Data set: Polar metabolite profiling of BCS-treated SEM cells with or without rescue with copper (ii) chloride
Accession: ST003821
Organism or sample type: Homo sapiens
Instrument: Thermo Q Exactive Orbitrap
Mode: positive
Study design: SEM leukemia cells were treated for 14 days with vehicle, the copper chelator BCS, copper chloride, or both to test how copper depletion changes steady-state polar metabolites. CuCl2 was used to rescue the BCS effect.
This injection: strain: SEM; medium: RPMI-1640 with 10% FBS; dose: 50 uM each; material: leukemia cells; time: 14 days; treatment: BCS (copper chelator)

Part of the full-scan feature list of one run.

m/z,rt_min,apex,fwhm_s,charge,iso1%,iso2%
141.066,6.50,2.9e6,15,1,7,-
159.076,6.52,2.9e6,16,1,7,-
203.103,6.77,2.3e6,27,1,8,-
102.128,6.79,2.7e6,22,1,7,-
212.103,6.92,1.5e6,18,-,-,-
161.165,6.94,8.6e5,21,1,8,-
185.092,6.97,2.7e6,13,1,8,-
158.154,6.97,2.2e6,18,1,8,-
388.986,6.99,2.5e6,7,1,13,8
219.098,6.99,1.3e6,10,-,-,-
257.077,7.02,1.9e7,9,1,11,1
256.093,7.02,9.6e6,7,1,11,5
275.087,7.02,3.9e6,7,1,10,-
245.077,7.02,3.9e6,9,1,11,-
436.141,7.02,3.0e6,9,1,17,-
130.050,7.02,2.3e6,9,-,-,-
167.082,7.02,1.8e6,9,1,9,-
171.077,7.02,1.8e6,10,1,8,-
289.103,7.02,1.5e6,9,1,11,-
229.082,7.02,1.1e6,9,-,-,-
189.087,7.02,1.1e6,9,-,-,-
172.024,7.02,1.0e6,9,-,-,-
124.063,7.02,9.7e5,9,-,-,-
202.071,7.02,8.4e5,9,-,-,-
367.004,7.04,5.4e6,7,1,15,9
201.087,7.04,3.3e6,9,1,9,-
231.097,7.04,1.5e6,12,1,9,-
168.029,7.04,1.4e6,9,-,-,-
148.061,7.04,1.3e6,9,-,-,-
214.071,7.04,1.3e6,9,-,-,-
154.050,7.04,1.2e6,9,-,-,-
205.118,7.04,1.1e6,12,1,8,-
176.038,7.04,1.0e6,9,-,-,-
187.071,7.04,9.4e5,27,-,-,-
120.066,7.06,1.7e7,18,1,4,1
124.100,7.06,1.7e7,6,-,-,-
157.061,7.06,8.1e6,7,1,6,-
139.050,7.06,4.7e6,10,1,7,-
194.048,7.06,4.3e6,9,1,7,6
303.081,7.09,4.5e6,9,1,12,4
122.084,7.09,4.1e6,4,-,-,-
234.097,7.09,1.2e6,13,1,9,-
217.082,7.09,1.2e6,10,1,10,-
118.086,7.11,1.3e7,12,1,5,-
77.091,7.11,4.6e6,10,-,-,-
173.056,7.11,2.6e6,10,1,8,-
72.081,7.11,1.8e6,9,-,-,-
166.097,7.14,1.5e6,25,-,-,-
144.982,7.19,1.4e6,125,-,-,-
121.081,7.19,1.4e6,6,-,-,-
122.084,7.24,4.9e7,7,-,-,-
114.091,7.24,1.3e6,9,-,-,-
116.066,7.24,1.2e6,10,1,10,-
116.071,7.29,1.8e8,15,1,0,-
117.074,7.29,1.1e7,15,1,2,-
70.065,7.29,3.9e6,15,1,7,-
75.075,7.29,2.3e6,15,-,-,-
121.081,7.29,2.0e6,7,-,-,-
116.074,7.33,1.5e6,10,-,-,-
296.131,7.36,8.5e5,325,-,-,-
165.055,7.48,2.4e6,4,-,-,-
122.096,7.48,1.2e6,28,-,-,-
182.081,7.56,1.5e7,15,1,10,1
156.074,7.56,1.5e6,15,-,-,-
123.044,7.56,1.3e6,15,1,9,-
192.108,7.58,3.3e7,13,-,-,-
145.100,7.58,8.4e6,13,-,-,-
174.085,7.58,7.7e6,13,-,-,-
206.102,7.58,5.3e6,19,1,8,-
136.076,7.58,4.5e6,13,1,8,-
88.112,7.58,3.9e6,28,1,6,-
165.055,7.58,3.8e6,10,1,12,-
171.076,7.58,3.8e6,13,1,7,14
130.068,7.58,3.1e6,13,-,-,-
191.105,7.58,1.9e6,13,-,-,-
127.076,7.58,1.6e6,15,-,-,-
256.093,7.61,4.3e7,15,1,12,1
189.087,7.61,8.3e6,13,1,7,-
212.103,7.61,3.8e6,15,1,9,-
170.092,7.61,1.6e6,16,1,8,-
122.096,7.61,1.3e6,83,-,-,-
230.186,7.61,9.4e5,15,1,13,-
187.071,7.71,5.7e6,24,1,7,1
217.082,7.71,2.5e6,22,1,10,-
122.081,7.71,1.0e6,13,-,-,-
169.061,7.73,9.3e5,22,-,-,-
162.112,7.78,1.0e7,13,1,8,1
156.029,7.78,1.2e6,10,1,6,-
274.103,7.83,1.4e6,12,1,12,-
146.118,7.88,4.6e6,13,1,7,-
173.201,8.03,2.0e6,570,1,12,-
205.191,8.03,9.6e5,70,1,13,-
175.108,8.05,2.7e6,12,1,8,-
149.027,8.08,1.1e6,10,-,-,-
203.066,8.10,2.3e7,10,1,7,-
166.053,8.10,1.3e7,10,1,5,6
185.056,8.10,8.7e6,10,1,8,2
167.045,8.10,3.0e6,10,-,-,-
137.035,8.10,3.0e6,10,1,6,-
172.067,8.10,2.9e6,10,-,-,-
189.037,8.10,2.7e6,15,1,4,-
163.071,8.10,1.5e6,12,-,-,-
155.045,8.10,1.2e6,18,-,-,-
303.081,8.10,8.5e5,12,-,-,-
192.050,8.13,8.4e7,18,1,7,1
104.071,8.13,2.7e6,27,1,6,-
102.055,8.13,1.8e6,19,-,-,-
502.121,8.13,8.7e5,9,1,19,-
247.092,8.15,2.9e6,13,1,11,-
306.129,8.15,1.3e6,15,-,-,-
472.109,8.15,9.1e5,9,1,15,-
204.087,8.17,3.3e6,10,1,10,-
438.099,8.17,3.1e6,9,1,13,-
303.049,8.17,9.5e5,9,-,-,-
269.039,8.20,3.1e6,10,1,8,-
385.127,8.20,8.5e5,13,1,15,-
247.057,8.22,1.3e7,10,1,6,2
344.089,8.22,1.4e6,9,1,15,-
298.093,8.22,1.1e6,12,-,-,-
212.095,8.25,6.1e7,12,1,7,4
337.030,8.25,8.9e6,9,1,15,8
323.011,8.25,8.7e6,10,1,7,10
205.068,8.25,6.8e6,12,1,7,-
713.062,8.25,6.0e6,10,1,9,76
711.064,8.25,4.8e6,10,1,9,-
183.086,8.25,3.0e6,7,-,-,-
171.113,8.25,2.8e6,162,1,9,-
202.035,8.25,2.8e6,9,1,6,-
319.004,8.25,2.8e6,10,1,12,9
717.056,8.25,2.6e6,10,1,6,42
709.067,8.25,2.5e6,10,1,8,-
338.049,8.25,2.0e6,10,-,-,-
236.076,8.25,1.9e6,12,1,9,19
340.046,8.25,1.6e6,10,-,-,-
275.087,8.25,1.6e6,18,1,11,-
446.052,8.25,1.4e6,10,-,-,-
214.032,8.25,1.3e6,9,-,-,-
444.055,8.25,1.3e6,10,-,-,-
220.081,8.25,1.2e6,24,-,-,-
336.052,8.25,1.1e6,10,-,-,-
174.040,8.25,8.8e5,19,-,-,-
128.034,8.27,2.6e6,22,1,6,-
143.045,8.27,2.4e6,9,-,-,-
258.044,8.27,1.5e6,7,-,-,-
203.056,8.27,1.4e6,10,-,-,-
270.148,8.27,1.4e6,13,-,-,-
344.993,8.27,1.3e6,7,-,-,-
168.077,8.27,1.3e6,16,-,-,-
218.066,8.27,1.2e6,10,-,-,-
130.050,8.27,1.1e6,19,-,-,-
250.092,8.27,1.0e6,13,-,-,-
319.019,8.27,1.0e6,10,-,-,-
88.076,8.27,1.0e6,192,-,-,-
499.056,8.27,9.8e5,10,-,-,-
448.049,8.27,9.2e5,9,-,-,-
146.165,8.27,8.9e5,25,-,-,-
298.112,8.27,8.8e5,9,-,-,-
217.082,8.30,1.3e7,10,1,9,-
165.087,8.30,9.7e6,27,1,6,-
303.068,8.30,2.2e6,13,1,11,-
102.128,8.30,1.1e6,12,-,-,-
234.077,8.32,9.8e5,74,-,-,-
319.076,8.40,2.6e6,10,1,10,-
258.110,8.40,1.3e6,13,1,8,-
141.999,8.47,1.1e6,13,-,-,-
231.097,8.47,1.0e6,12,1,10,-
285.058,8.50,1.1e6,10,1,10,-
252.144,8.52,1.1e6,13,1,19,-
219.097,8.55,7.2e6,13,1,9,-
201.087,8.55,1.2e6,13,1,10,-
125.076,8.57,2.8e6,4,-,-,-
120.066,8.60,1.1e7,6,-,-,-
332.094,8.60,1.7e6,10,1,11,-
310.112,8.62,2.7e6,10,1,11,-
274.092,8.64,1.5e6,10,1,10,-
247.092,8.64,9.8e5,10,-,-,-
292.102,8.64,9.2e5,10,1,12,-
120.065,8.67,2.9e7,7,1,4,1
233.077,8.67,1.2e7,9,1,8,1
102.055,8.67,4.5e6,10,1,4,-
74.060,8.67,2.7e6,9,-,-,-
215.066,8.67,2.7e6,9,1,9,-
107.065,8.67,2.4e6,10,-,-,-
363.069,8.67,2.3e6,12,1,12,-
189.037,8.67,2.1e6,9,-,-,-
460.146,8.67,1.6e6,7,1,20,6
125.076,8.69,1.8e7,9,-,-,-
358.114,8.69,2.7e6,9,1,11,-
78.067,8.69,1.9e6,10,-,-,-
132.066,8.72,1.7e8,10,1,0,1
133.069,8.72,1.0e7,10,1,2,-
86.060,8.72,3.7e6,10,1,5,-
74.096,8.72,1.2e6,16,-,-,-
114.055,8.72,1.2e6,10,-,-,-
472.145,8.72,1.0e6,9,1,19,-
90.055,8.79,7.8e6,7,-,-,-
258.124,8.79,1.2e6,13,-,-,-
132.076,8.82,3.2e7,12,1,4,1
94.062,8.82,3.8e6,7,-,-,-
251.124,8.82,9.9e5,15,-,-,-
